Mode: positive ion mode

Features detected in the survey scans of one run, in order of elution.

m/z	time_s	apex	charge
141.960	707	3.9e1	-
184.983	707	2.7e1	-
113.966	708	4.7e1	-
143.958	709	2.5e1	-
306.277	709	2.0e1	-
478.298	710	3.4e1	-
455.290	710	3.1e1	-
184.985	712	2.6e1	-
111.519	712	2.5e1	-
284.329	713	3.4e1	-
529.247	714	5.0e1	-
434.238	714	3.4e1	-
523.261	714	3.0e1	-
128.951	714	2.1e1	-
455.217	715	6.0e1	-
529.253	715	4.9e1	-
471.246	716	7.0e1	-
261.221	716	4.2e1	-
253.046	717	3.5e1	-
523.268	717	2.9e1	-
415.222	717	4.8e1	-
337.269	718	2.2e1	-
143.959	719	2.5e1	-
545.386	719	2.5e1	-
261.217	720	2.8e1	-
110.017	721	3.4e1	-
533.363	721	2.6e1	-
528.412	722	2.7e1	-
703.380	722	2.5e1	-
277.215	723	9.2e1	-
317.203	723	4.5e1	-
295.229	723	3.8e1	-
179.144	723	3.3e1	-
672.419	723	2.1e1	-
677.372	723	5.8e1	-
489.337	723	3.9e1	-
336.276	723	3.3e1	-
313.246	724	8.4e1	-
440.357	724	4.4e1	-
379.306	724	2.9e1	-
445.310	724	7.3e1	-
113.963	724	3.5e1	-
424.361	724	3.1e1	-
291.251	724	2.1e1	-
141.959	725	3.9e1	-
410.345	725	3.1e1	-
128.952	725	2.0e1	-
510.205	728	2.4e1	-
907.570	729	3.5e1	-
476.271	729	5.2e1	-
161.098	730	2.0e1	-
184.985	731	3.2e1	-
240.094	731	2.5e1	-
596.258	731	2.8e1	-
298.140	731	2.3e1	-
275.626	731	2.1e1	-
524.293	732	7.0e1	2
991.671	732	6.6e1	-
619.279	732	4.3e1	-
296.135	732	3.2e1	-
143.958	732	2.2e1	-
276.629	732	2.7e1	-
553.278	732	2.4e1	-
597.293	733	6.2e1	-
335.254	734	3.7e1	-
113.964	734	3.3e1	-
597.306	734	4.9e1	-
355.287	734	2.3e1	-
539.316	735	2.3e1	-
454.296	735	2.2e1	-
412.203	736	3.6e1	-
415.221	736	3.5e1	-
277.212	736	4.5e1	-
433.234	736	3.5e1	-
544.337	737	5.7e1	1
140.994	737	2.3e1	-
158.963	739	4.3e1	-
184.983	741	4.7e1	-
139.988	742	5.4e1	-
335.256	743	7.5e1	1
141.958	744	4.1e1	-
182.965	745	2.7e1	-
507.264	745	2.1e1	-
529.249	746	2.4e1	-
143.960	746	4.1e1	-
186.970	747	3.3e1	-
141.955	748	2.3e1	-
539.316	750	6.7e1	-
263.238	750	3.3e1	-
539.324	751	6.5e1	-
111.519	751	4.0e1	-
355.283	751	3.1e1	-
340.350	751	3.0e1	-
140.997	752	2.8e1	-
289.636	752	2.8e1	-
544.336	753	6.4e1	-
545.346	753	2.8e1	-
158.961	754	3.6e1	-
184.981	754	2.9e1	-
141.982	754	2.4e1	-
